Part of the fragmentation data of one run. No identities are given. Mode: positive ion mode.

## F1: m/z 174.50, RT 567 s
84.959(0.30) 91.053(0.30)
93.066(0.30) 105.071(0.33)
120.080(0.30) 135.043(0.80)
149.025(0.84) 152.144(0.32)
162.109(1.00) 163.038(0.42)

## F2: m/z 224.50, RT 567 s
59.051(0.17) 73.065(1.00)
77.040(0.12) 131.106(0.19)
149.023(0.30) 159.066(0.12)
170.060(0.12) 205.160(0.17)
207.159(0.25) 217.107(0.21)

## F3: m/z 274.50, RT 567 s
121.025(0.04) 149.022(1.00)
150.025(0.10) 161.094(0.03)
195.099(0.02) 201.048(0.03)
205.085(0.10) 227.122(0.02)
270.279(0.05)

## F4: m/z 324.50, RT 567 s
227.113(0.53) 255.117(0.62)
256.103(0.38) 273.129(0.50)
301.125(1.00) 302.115(0.60)
303.149(0.40) 307.095(0.40)
315.138(0.61) 321.137(0.56)

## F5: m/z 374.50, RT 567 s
89.060(0.29) 103.023(0.26)
133.087(0.64) 147.049(0.93)
149.024(0.51) 177.113(0.28)
355.071(0.49) 361.151(0.44)
367.722(1.00) 368.223(0.39)

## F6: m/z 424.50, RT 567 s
89.060(1.00) 133.086(0.89)
177.114(0.55) 207.032(0.40)
221.086(0.46) 273.118(0.37)
295.102(0.42) 299.143(0.47)
341.022(0.30) 416.261(0.67)

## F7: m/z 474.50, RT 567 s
133.086(0.48) 147.065(0.37)
221.086(0.39) 341.018(1.00)
369.123(0.44) 429.089(0.58)
445.119(0.83) 458.790(0.37)
459.293(0.36) 467.298(0.52)

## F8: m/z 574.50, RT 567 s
545.320(0.24) 553.322(0.44)
554.324(0.12) 562.353(0.15)
563.425(0.14) 564.358(0.13)
567.306(0.21) 569.301(1.00)
570.297(0.42) 571.287(0.25)

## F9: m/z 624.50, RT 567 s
120.082(0.50) 166.087(1.00)
167.091(0.13) 313.157(0.18)
497.201(0.18) 537.214(0.12)
611.245(0.23) 619.753(0.40)
620.254(0.42) 620.757(0.19)

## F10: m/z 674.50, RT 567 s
120.082(0.45) 177.088(1.00)
324.156(0.46) 650.730(0.31)
654.761(0.39) 655.265(0.37)
657.711(0.52) 658.212(0.47)
658.708(0.27) 668.699(0.28)

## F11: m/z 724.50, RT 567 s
177.088(0.76) 324.159(0.29)
698.794(0.46) 699.287(1.00)
699.786(0.85) 700.290(0.39)
703.338(0.45) 710.279(0.44)
718.262(0.48) 718.766(0.39)

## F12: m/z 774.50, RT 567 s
147.046(0.11) 717.408(0.19)
761.480(0.16) 765.735(0.10)
765.984(0.12) 766.233(0.12)
766.483(0.13) 770.456(1.00)
771.463(0.50) 772.463(0.23)

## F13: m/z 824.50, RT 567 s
805.417(0.60) 814.486(1.00)
815.504(0.43) 817.018(0.50)
817.269(0.47) 817.522(0.44)
821.262(0.47) 821.522(0.74)
821.768(0.75) 822.017(0.65)

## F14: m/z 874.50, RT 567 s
849.288(0.26) 849.526(0.36)
860.526(0.26) 864.038(0.24)
864.527(0.26) 866.545(0.30)
866.877(0.36) 870.298(0.25)
872.545(1.00) 872.882(0.39)

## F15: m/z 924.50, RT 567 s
900.559(0.24) 904.562(0.24)
909.567(0.27) 909.908(0.35)
910.240(0.29) 910.575(0.29)
916.571(1.00) 917.570(0.49)
918.556(0.33) 921.533(0.43)

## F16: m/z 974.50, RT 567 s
946.585(0.77) 946.931(0.74)
947.255(1.00) 947.599(0.58)
960.591(0.54) 960.848(0.65)
964.343(0.83) 964.589(0.79)
964.848(0.61) 971.370(0.59)

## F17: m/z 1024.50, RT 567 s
992.621(0.70) 1001.594(0.79)
1005.103(0.65) 1005.589(0.69)
1016.612(0.80) 1016.919(0.75)
1020.367(0.76) 1020.644(1.00)
1020.987(0.95) 1021.322(0.83)

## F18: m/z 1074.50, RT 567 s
740.285(0.38) 869.328(0.45)
909.333(0.47) 926.341(1.00)
927.358(0.50) 1045.422(0.73)
1055.569(0.31) 1056.399(0.92)
1057.413(0.41) 1058.666(0.32)

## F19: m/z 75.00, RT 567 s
53.001(0.13) 53.038(0.11)
58.065(0.13) 59.049(1.00)
60.045(0.06) 60.079(0.10)
61.036(0.19) 69.045(0.23)
70.062(0.05) 72.079(0.04)

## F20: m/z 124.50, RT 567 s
58.066(0.43) 59.049(0.13)
59.073(0.17) 65.039(0.14)
70.066(0.13) 73.066(0.16)
77.037(0.11) 118.088(1.00)
121.029(0.15) 121.091(0.10)

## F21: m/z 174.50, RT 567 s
91.054(0.27) 93.068(0.26)
135.044(0.63) 149.022(0.86)
152.066(0.26) 156.082(0.35)
157.098(0.38) 162.111(1.00)
163.039(0.25) 170.088(0.26)

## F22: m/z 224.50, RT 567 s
73.064(1.00) 93.068(0.11)
131.106(0.31) 149.024(0.27)
165.056(0.12) 173.081(0.15)
205.159(0.27) 207.160(0.37)
217.109(0.19) 219.172(0.12)

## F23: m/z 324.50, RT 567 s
227.119(0.28) 255.116(0.65)
273.127(0.54) 274.114(0.38)
301.134(0.43) 303.135(0.26)
309.123(0.25) 315.135(1.00)
316.139(0.27) 321.138(0.26)

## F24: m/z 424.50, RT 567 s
89.059(0.63) 133.085(1.00)
147.051(0.40) 177.112(0.58)
221.086(0.34) 279.155(0.36)
295.098(0.41) 299.141(0.38)
389.733(0.49) 415.265(0.43)

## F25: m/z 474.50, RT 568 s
89.060(0.40) 133.086(0.71)
221.088(0.49) 341.018(0.87)
429.090(0.57) 445.121(1.00)
446.126(0.49) 458.794(0.67)
459.295(0.41) 467.302(0.40)

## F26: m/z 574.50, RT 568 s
545.319(0.16) 553.322(0.39)
554.325(0.13) 562.348(0.15)
563.423(0.11) 564.365(0.17)
567.288(0.21) 569.298(1.00)
570.298(0.27) 571.300(0.14)

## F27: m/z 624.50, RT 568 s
120.082(0.56) 166.087(1.00)
313.158(0.18) 382.175(0.13)
497.199(0.25) 611.245(0.30)
612.228(0.15) 619.754(0.55)
620.255(0.45) 620.754(0.19)

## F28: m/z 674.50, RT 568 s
120.081(0.45) 177.088(1.00)
324.156(0.47) 497.202(0.29)
611.245(0.31) 654.758(0.45)
655.260(0.30) 657.707(0.58)
658.207(0.39) 658.709(0.29)

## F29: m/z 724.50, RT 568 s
177.087(0.61) 324.157(0.35)
698.791(0.53) 699.285(1.00)
699.785(0.69) 700.286(0.42)
703.333(0.39) 710.270(0.39)
718.264(0.50) 718.766(0.37)

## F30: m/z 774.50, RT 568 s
147.049(0.11) 717.414(0.16)
761.488(0.15) 765.737(0.11)
765.990(0.14) 766.242(0.10)
766.490(0.12) 770.462(1.00)
771.464(0.47) 772.463(0.25)

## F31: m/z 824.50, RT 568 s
805.425(0.24) 814.489(1.00)
815.490(0.48) 816.487(0.27)
817.270(0.23) 819.447(0.32)
820.467(0.23) 821.272(0.25)
821.526(0.37) 821.773(0.26)

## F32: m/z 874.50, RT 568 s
855.525(0.31) 860.534(0.23)
864.528(0.20) 866.365(0.20)
866.544(0.22) 869.325(0.24)
870.310(0.36) 872.318(0.43)
872.543(1.00) 872.884(0.28)

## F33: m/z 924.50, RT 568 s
900.543(0.22) 908.557(0.26)
909.308(0.26) 909.909(0.33)
910.238(0.27) 916.567(1.00)
917.564(0.71) 918.565(0.29)
921.534(0.39) 922.541(0.21)

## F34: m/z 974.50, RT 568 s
956.570(0.51) 959.587(0.70)
960.350(0.71) 960.594(0.74)
961.585(0.91) 964.342(1.00)
964.602(0.57) 964.853(0.51)
967.588(0.49) 971.592(0.57)

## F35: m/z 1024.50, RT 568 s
1001.600(0.59) 1003.604(0.61)
1003.941(0.65) 1005.080(0.68)
1013.361(0.60) 1016.611(0.81)
1020.639(1.00) 1020.992(0.79)
1021.321(0.81) 1021.630(0.84)

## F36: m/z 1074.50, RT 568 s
740.284(0.66) 869.339(0.62)
926.345(1.00) 927.352(0.72)
1045.425(0.88) 1046.420(0.65)
1055.583(0.62) 1056.393(0.97)
1057.384(0.62) 1058.342(0.70)

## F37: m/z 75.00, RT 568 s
53.004(0.07) 57.074(0.07)
58.028(0.05) 58.868(0.08)
59.051(1.00) 60.049(0.10)
60.082(0.10) 61.039(0.09)
69.044(0.18) 70.066(0.05)

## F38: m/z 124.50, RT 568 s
58.065(0.55) 59.049(0.26)
59.074(0.18) 65.038(0.16)
70.065(0.14) 72.082(0.08)
77.038(0.08) 107.066(0.08)
118.087(1.00) 121.028(0.18)

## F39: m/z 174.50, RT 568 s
121.027(0.37) 130.073(0.44)
133.064(0.43) 135.043(0.70)
149.022(0.78) 151.110(0.68)
152.065(0.37) 162.113(1.00)
163.041(0.44) 170.094(0.45)

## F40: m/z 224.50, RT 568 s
73.065(1.00) 93.070(0.14)
131.105(0.34) 149.023(0.35)
159.066(0.15) 165.053(0.14)
205.159(0.37) 207.158(0.32)
217.107(0.30) 219.179(0.13)

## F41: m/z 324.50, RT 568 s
227.121(0.57) 255.113(0.67)
273.125(1.00) 274.114(0.30)
301.144(0.50) 302.121(0.33)
307.094(0.43) 309.113(0.45)
315.133(0.98) 317.115(0.40)

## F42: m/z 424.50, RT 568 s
89.059(0.48) 133.084(0.65)
147.047(0.43) 177.111(0.51)
221.136(0.24) 295.109(0.19)
389.733(1.00) 390.234(0.62)
400.198(0.20) 415.259(0.22)

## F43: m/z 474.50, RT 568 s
133.086(0.64) 147.066(0.73)
221.084(0.69) 341.017(1.00)
342.024(0.44) 429.090(0.70)
445.123(0.99) 458.783(0.62)
459.285(0.45) 467.305(0.55)

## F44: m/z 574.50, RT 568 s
553.317(0.54) 554.326(0.18)
562.359(0.15) 563.418(0.15)
565.251(0.09) 565.360(0.11)
567.294(0.29) 569.299(1.00)
570.299(0.30) 571.280(0.20)

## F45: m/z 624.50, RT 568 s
120.082(0.56) 166.087(1.00)
167.090(0.14) 313.158(0.20)
497.202(0.21) 611.248(0.23)
612.236(0.14) 619.756(0.46)
620.255(0.54) 620.760(0.21)

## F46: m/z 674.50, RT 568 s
120.082(0.48) 177.089(1.00)
324.159(0.44) 650.728(0.27)
654.763(0.35) 655.261(0.28)
657.289(0.26) 657.713(0.56)
658.213(0.43) 668.703(0.31)

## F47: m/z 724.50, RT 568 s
177.088(0.67) 324.156(0.33)
698.791(0.43) 699.286(1.00)
699.786(0.69) 700.285(0.40)
703.339(0.38) 710.277(0.39)
718.261(0.45) 718.761(0.34)

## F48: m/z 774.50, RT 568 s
147.049(0.12) 717.413(0.21)
761.484(0.21) 761.734(0.12)
765.988(0.12) 766.235(0.15)
766.487(0.12) 770.461(1.00)
771.467(0.54) 772.462(0.21)

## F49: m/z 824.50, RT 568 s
761.437(0.16) 814.485(1.00)
815.490(0.47) 816.491(0.20)
817.269(0.11) 817.512(0.17)
819.439(0.31) 820.444(0.19)
821.523(0.17) 821.771(0.13)

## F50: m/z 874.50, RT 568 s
849.534(0.29) 855.527(0.31)
860.536(0.26) 864.530(0.26)
866.325(0.36) 869.312(0.30)
870.308(0.35) 872.313(0.26)
872.550(1.00) 872.886(0.29)

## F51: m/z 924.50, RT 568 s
904.561(0.35) 909.575(0.29)
909.906(0.28) 910.242(0.30)
910.576(0.30) 916.569(1.00)
917.572(0.56) 918.566(0.32)
921.528(0.41) 922.550(0.32)

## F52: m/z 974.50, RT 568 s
946.580(0.94) 946.932(0.76)
957.575(0.77) 959.576(0.75)
960.593(1.00) 964.338(0.93)
964.594(0.73) 964.856(0.82)
966.583(0.78) 971.596(0.97)

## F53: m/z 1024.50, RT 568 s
1005.592(0.67) 1006.599(0.53)
1011.614(0.79) 1014.972(0.61)
1015.623(0.56) 1016.608(0.76)
1020.642(0.64) 1020.985(0.60)
1021.319(0.72) 1021.646(1.00)

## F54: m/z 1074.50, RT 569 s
740.284(0.55) 926.353(1.00)
927.355(0.48) 1045.413(0.73)
1054.627(0.51) 1055.535(0.73)
1056.392(0.56) 1058.006(0.48)
1058.365(0.76) 1058.666(0.62)

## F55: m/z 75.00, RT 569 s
53.001(0.18) 53.035(0.06)
55.052(0.10) 56.048(0.05)
59.048(1.00) 60.046(0.13)
61.036(0.14) 69.044(0.09)
70.059(0.05) 73.067(0.05)

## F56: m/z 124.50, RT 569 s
58.064(0.59) 59.048(0.27)
59.071(0.18) 65.038(0.15)
70.065(0.21) 72.080(0.14)
73.063(0.19) 77.037(0.16)
91.054(0.14) 118.085(1.00)

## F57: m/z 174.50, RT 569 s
84.080(0.23) 84.959(0.24)
93.063(0.21) 103.036(0.31)
133.063(0.27) 135.042(0.50)
149.021(0.74) 161.107(0.21)
162.111(1.00) 163.037(0.25)

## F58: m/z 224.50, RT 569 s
73.066(1.00) 131.108(0.26)
149.024(0.31) 155.073(0.15)
170.060(0.13) 173.081(0.22)
205.161(0.29) 207.162(0.37)
217.110(0.23) 220.181(0.13)

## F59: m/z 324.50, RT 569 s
228.101(0.27) 255.114(0.45)
273.124(0.63) 274.117(0.26)
301.141(0.37) 307.096(0.24)
309.124(0.30) 315.134(1.00)
316.135(0.23) 317.124(0.26)

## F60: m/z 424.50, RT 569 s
89.059(0.24) 133.085(0.31)
147.048(0.34) 177.111(0.18)
249.143(0.17) 389.735(1.00)
390.237(0.56) 390.734(0.22)
400.204(0.22) 415.259(0.15)

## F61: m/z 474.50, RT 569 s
133.085(0.73) 221.086(0.71)
341.018(1.00) 369.124(0.64)
429.091(0.71) 445.120(0.96)
446.123(0.55) 458.791(0.58)
463.182(0.52) 467.304(0.67)

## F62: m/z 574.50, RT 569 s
545.321(0.14) 552.206(0.12)
553.322(0.37) 561.393(0.15)
562.343(0.17) 564.353(0.26)
567.303(0.23) 569.296(1.00)
570.302(0.36) 571.290(0.26)

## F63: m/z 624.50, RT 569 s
120.082(0.66) 166.087(1.00)
355.072(0.18) 497.203(0.20)
610.180(0.24) 611.240(0.29)
612.198(0.19) 619.753(0.81)
620.257(0.70) 620.754(0.27)

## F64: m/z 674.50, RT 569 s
120.082(0.44) 177.090(1.00)
324.157(0.42) 650.401(0.35)
650.734(0.33) 654.763(0.34)
655.261(0.38) 657.710(0.53)
658.211(0.41) 659.311(0.38)

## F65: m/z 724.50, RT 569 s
177.087(0.66) 324.156(0.29)
698.788(0.45) 699.280(1.00)
699.780(0.81) 700.285(0.42)
703.336(0.38) 710.272(0.31)
718.262(0.44) 718.761(0.36)

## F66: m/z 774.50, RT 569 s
147.049(0.12) 717.421(0.18)
761.486(0.14) 761.736(0.13)
765.990(0.15) 766.243(0.16)
766.494(0.10) 770.462(1.00)
771.465(0.43) 772.467(0.21)

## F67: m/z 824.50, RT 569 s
147.047(0.09) 761.435(0.15)
814.485(1.00) 815.489(0.48)
816.493(0.22) 817.504(0.12)
819.443(0.34) 820.440(0.17)
821.518(0.10) 821.770(0.12)

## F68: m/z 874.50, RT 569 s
849.284(0.39) 849.529(0.43)
849.778(0.28) 850.509(0.26)
855.517(0.35) 857.319(0.29)
860.534(0.40) 866.334(0.31)
872.547(1.00) 872.879(0.34)

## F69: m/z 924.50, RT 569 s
904.561(0.34) 905.321(0.30)
909.313(0.32) 909.577(0.37)
909.919(0.41) 910.250(0.33)
916.562(1.00) 917.577(0.56)
918.564(0.35) 921.516(0.35)

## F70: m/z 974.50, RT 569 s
946.605(0.62) 951.536(0.92)
953.581(1.00) 960.591(0.78)
964.357(0.86) 964.595(0.61)
967.591(0.57) 971.366(0.79)
971.602(0.87) 972.596(0.57)

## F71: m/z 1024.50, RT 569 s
993.127(0.45) 1015.315(0.46)
1015.641(0.63) 1016.602(0.68)
1019.623(0.51) 1020.636(0.51)
1020.971(0.64) 1021.321(0.73)
1021.627(1.00) 1022.389(0.51)

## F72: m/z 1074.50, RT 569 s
740.298(0.74) 926.355(1.00)
927.354(0.75) 1045.437(0.74)
1052.326(0.68) 1056.398(0.72)
1057.397(0.72) 1058.004(0.87)
1058.338(0.73) 1070.633(0.68)

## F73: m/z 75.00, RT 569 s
53.001(0.17) 53.036(0.03)
57.057(0.04) 58.026(0.11)
59.048(1.00) 60.045(0.06)
61.038(0.08) 63.022(0.04)
69.045(0.19) 70.063(0.08)

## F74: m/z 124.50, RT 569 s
58.065(0.87) 59.048(0.30)
59.071(0.25) 65.039(0.23)
70.065(0.25) 84.044(0.09)
89.057(0.10) 118.085(1.00)
119.090(0.10) 121.031(0.16)

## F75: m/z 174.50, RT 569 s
70.065(0.16) 77.038(0.16)
107.083(0.15) 133.066(0.20)
135.046(0.39) 149.024(0.53)
158.098(0.25) 162.114(1.00)
163.040(0.18) 170.097(0.25)

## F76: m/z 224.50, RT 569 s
73.066(1.00) 131.108(0.30)
145.103(0.10) 149.024(0.39)
159.069(0.14) 165.058(0.14)
173.085(0.10) 205.160(0.28)
207.161(0.34) 217.107(0.25)

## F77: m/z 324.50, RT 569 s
227.115(0.38) 255.114(0.70)
273.123(0.67) 274.113(0.29)
301.130(0.46) 307.096(0.35)
309.120(0.48) 311.117(0.25)
315.133(1.00) 317.111(0.23)

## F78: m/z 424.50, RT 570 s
73.027(0.27) 89.059(0.58)
133.086(0.72) 147.047(0.75)
177.110(0.59) 185.118(0.34)
199.125(0.28) 295.106(0.25)
389.736(1.00) 390.238(0.26)

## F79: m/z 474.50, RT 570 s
133.086(0.52) 147.065(0.52)
221.084(0.42) 341.017(1.00)
342.021(0.57) 429.091(0.55)
445.120(0.89) 446.123(0.38)
459.295(0.43) 467.305(0.40)

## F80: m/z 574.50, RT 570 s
545.323(0.13) 553.314(0.40)
556.441(0.18) 562.353(0.23)
563.353(0.28) 564.370(0.22)
567.282(0.16) 569.294(1.00)
570.297(0.32) 571.278(0.20)

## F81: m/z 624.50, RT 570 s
120.082(0.56) 166.087(1.00)
167.091(0.14) 313.158(0.17)
497.202(0.19) 610.189(0.16)
611.244(0.30) 619.755(0.67)
620.256(0.60) 620.759(0.24)

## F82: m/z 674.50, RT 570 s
120.081(0.47) 177.088(1.00)
324.156(0.49) 650.736(0.34)
654.256(0.31) 654.752(0.45)
655.261(0.45) 657.707(0.64)
658.204(0.36) 658.703(0.27)

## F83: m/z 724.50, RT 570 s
177.089(0.57) 324.158(0.31)
698.789(0.41) 699.285(1.00)
699.785(0.75) 700.283(0.32)
703.333(0.30) 710.271(0.39)
718.264(0.42) 718.763(0.39)

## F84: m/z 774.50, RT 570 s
147.046(0.09) 717.402(0.16)
761.481(0.16) 761.735(0.09)
765.990(0.13) 766.232(0.16)
766.484(0.13) 770.457(1.00)
771.462(0.47) 772.461(0.24)

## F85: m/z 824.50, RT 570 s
761.439(0.18) 814.488(1.00)
815.493(0.50) 816.493(0.26)
817.506(0.13) 819.441(0.40)
820.448(0.19) 821.519(0.18)
821.773(0.12) 822.024(0.10)

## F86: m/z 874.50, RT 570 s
849.288(0.27) 849.531(0.33)
850.518(0.30) 855.523(0.36)
859.293(0.26) 863.519(0.28)
872.310(0.46) 872.546(1.00)
872.801(0.24) 872.888(0.27)

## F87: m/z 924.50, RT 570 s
904.567(0.37) 905.324(0.38)
907.481(0.33) 909.322(0.34)
909.572(0.33) 909.912(0.43)
910.248(0.39) 916.572(1.00)
917.573(0.59) 921.544(0.45)

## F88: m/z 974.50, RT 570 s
946.588(0.63) 946.936(0.75)
947.259(1.00) 947.599(0.69)
954.396(0.60) 959.319(0.58)
959.587(0.58) 960.594(0.76)
964.342(0.82) 964.589(0.57)

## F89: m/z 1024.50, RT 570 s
984.627(0.62) 995.607(0.72)
1011.605(0.75) 1015.326(0.72)
1019.887(0.64) 1020.137(0.68)
1020.629(1.00) 1020.979(1.00)
1021.315(0.98) 1021.627(0.75)

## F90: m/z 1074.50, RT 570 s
740.291(0.59) 926.357(1.00)
927.353(0.62) 1045.425(0.66)
1056.389(0.70) 1057.410(0.50)
1057.996(0.52) 1058.351(0.70)
1058.658(0.56) 1060.497(0.94)

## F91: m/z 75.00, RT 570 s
51.021(0.06) 53.001(0.13)
56.050(0.05) 59.052(1.00)
61.038(0.13) 68.048(0.05)
69.043(0.31) 70.064(0.08)
72.081(0.06) 73.066(0.06)

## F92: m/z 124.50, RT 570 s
58.065(0.50) 59.049(0.13)
59.071(0.17) 65.038(0.13)
70.065(0.09) 72.080(0.09)
73.064(0.19) 77.037(0.10)
118.087(1.00) 121.031(0.17)

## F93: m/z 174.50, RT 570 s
84.081(0.41) 84.959(0.60)
91.055(0.52) 105.072(0.35)
133.070(0.36) 135.046(0.54)
135.114(0.38) 149.024(0.85)
162.114(1.00) 170.096(0.44)

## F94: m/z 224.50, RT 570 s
59.050(0.11) 73.065(1.00)
129.069(0.14) 131.105(0.24)
149.025(0.48) 159.067(0.13)
165.058(0.11) 205.158(0.32)
207.158(0.38) 217.109(0.24)

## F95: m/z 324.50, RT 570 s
227.119(0.42) 255.113(0.79)
273.125(0.90) 274.111(0.69)
301.134(0.65) 307.094(0.62)
309.121(0.44) 311.124(0.37)
315.135(1.00) 317.129(0.33)

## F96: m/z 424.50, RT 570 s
89.059(0.34) 133.085(0.49)
147.048(0.52) 177.113(0.34)
295.107(0.21) 389.736(1.00)
390.235(0.52) 390.736(0.15)
400.204(0.15) 416.258(0.18)

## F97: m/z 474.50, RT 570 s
89.059(0.33) 133.086(0.42)
147.065(0.36) 177.112(0.41)
221.084(0.37) 295.103(0.39)
341.019(1.00) 342.020(0.32)
429.090(0.56) 445.124(0.71)

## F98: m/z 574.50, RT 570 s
545.318(0.15) 553.315(0.49)
562.346(0.16) 563.412(0.18)
564.360(0.16) 567.297(0.17)
569.291(1.00) 570.298(0.26)
571.275(0.26) 572.279(0.12)

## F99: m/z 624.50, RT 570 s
120.080(0.62) 166.085(1.00)
167.088(0.17) 313.154(0.22)
497.197(0.22) 611.241(0.37)
612.221(0.21) 619.751(0.73)
620.251(0.65) 620.755(0.31)

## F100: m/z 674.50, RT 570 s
120.080(0.44) 177.087(1.00)
324.155(0.46) 650.407(0.27)
654.760(0.37) 655.259(0.40)
657.712(0.56) 658.213(0.39)
660.711(0.25) 672.409(0.25)

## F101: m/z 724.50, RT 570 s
177.086(0.65) 324.155(0.28)
698.785(0.40) 699.279(1.00)
699.778(0.76) 700.280(0.36)
703.330(0.29) 710.268(0.30)
718.258(0.37) 718.759(0.27)

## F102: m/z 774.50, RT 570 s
147.047(0.12) 717.408(0.18)
761.481(0.25) 765.738(0.10)
765.988(0.12) 766.235(0.18)
766.482(0.15) 770.459(1.00)
771.464(0.44) 772.460(0.24)

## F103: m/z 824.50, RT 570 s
761.429(0.12) 814.483(1.00)
815.488(0.49) 816.485(0.23)
817.497(0.12) 819.444(0.32)
820.446(0.14) 821.515(0.14)
821.769(0.10) 822.022(0.11)

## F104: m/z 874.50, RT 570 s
849.534(0.29) 855.531(0.25)
856.313(0.27) 859.536(0.26)
860.524(0.31) 861.521(0.25)
869.336(0.27) 872.310(0.42)
872.548(1.00) 872.892(0.26)

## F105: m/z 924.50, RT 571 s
904.562(0.40) 905.071(0.37)
907.999(0.30) 909.571(0.33)
909.908(0.39) 910.355(0.39)
916.566(1.00) 917.564(0.57)
921.525(0.42) 922.558(0.37)

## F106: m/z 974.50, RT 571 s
953.577(0.85) 958.588(0.76)
959.594(0.85) 960.587(0.99)
960.845(0.84) 964.342(0.98)
964.599(1.00) 968.335(0.74)
971.587(0.94) 972.365(0.87)

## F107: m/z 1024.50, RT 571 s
1001.596(0.66) 1009.126(0.69)
1015.627(0.94) 1016.376(0.80)
1016.594(0.87) 1019.874(0.69)
1020.635(0.70) 1020.977(1.00)
1021.312(0.76) 1022.618(0.67)

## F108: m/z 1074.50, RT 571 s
740.284(0.69) 869.344(0.51)
926.349(0.74) 1045.414(0.52)
1055.556(0.50) 1056.397(1.00)
1057.410(0.52) 1058.348(0.76)
1058.654(0.54) 1060.511(0.70)

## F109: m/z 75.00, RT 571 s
53.004(0.11) 55.056(0.05)
58.067(0.04) 59.049(1.00)
60.052(0.08) 60.081(0.13)
61.039(0.19) 69.045(0.15)
72.081(0.05) 73.064(0.04)

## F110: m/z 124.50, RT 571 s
55.053(0.10) 58.065(0.74)
59.048(0.35) 59.071(0.18)
65.039(0.22) 70.065(0.12)
72.080(0.13) 77.039(0.13)
118.086(1.00) 121.028(0.18)

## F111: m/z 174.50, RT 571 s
91.054(0.25) 93.068(0.29)
117.061(0.29) 133.065(0.25)
135.043(0.62) 149.023(0.76)
156.082(0.29) 162.111(1.00)
163.039(0.33) 170.097(0.40)

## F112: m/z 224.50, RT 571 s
73.064(1.00) 131.105(0.46)
145.102(0.17) 149.022(0.67)
155.073(0.16) 159.066(0.21)
165.055(0.25) 205.156(0.43)
207.158(0.46) 217.105(0.27)

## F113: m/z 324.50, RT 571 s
180.104(0.22) 200.102(0.23)
227.117(0.28) 241.097(0.22)
255.114(0.30) 273.123(0.50)
274.127(0.34) 301.139(0.55)
309.119(0.34) 315.136(1.00)

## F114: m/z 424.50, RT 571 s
89.059(0.23) 133.086(0.46)
147.048(0.41) 177.112(0.37)
249.145(0.17) 271.152(0.18)
389.737(1.00) 390.238(0.59)
390.741(0.18) 416.245(0.18)

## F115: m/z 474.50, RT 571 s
133.085(0.47) 147.064(0.45)
221.082(0.49) 341.017(1.00)
369.122(0.42) 429.087(0.79)
445.119(0.99) 446.121(0.46)
447.116(0.44) 459.293(0.43)

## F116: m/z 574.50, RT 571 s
545.322(0.19) 553.254(0.15)
553.318(0.40) 561.408(0.13)
562.342(0.21) 564.365(0.16)
567.293(0.24) 569.295(1.00)
570.306(0.18) 571.276(0.19)

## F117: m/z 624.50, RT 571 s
120.080(0.57) 166.085(1.00)
167.088(0.16) 313.155(0.19)
497.197(0.21) 611.241(0.35)
612.222(0.18) 619.751(0.69)
620.253(0.61) 620.755(0.28)

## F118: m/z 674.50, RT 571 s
120.080(0.45) 177.086(1.00)
324.154(0.42) 654.758(0.41)
655.254(0.44) 657.304(0.34)
657.708(0.51) 658.209(0.40)
660.713(0.26) 668.701(0.25)

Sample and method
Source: Homo sapiens
Mass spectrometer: TripleTOF 5600+
Method: SWATH positive mode
Material: serum
Clinical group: NASH without carcinoma
Dataset: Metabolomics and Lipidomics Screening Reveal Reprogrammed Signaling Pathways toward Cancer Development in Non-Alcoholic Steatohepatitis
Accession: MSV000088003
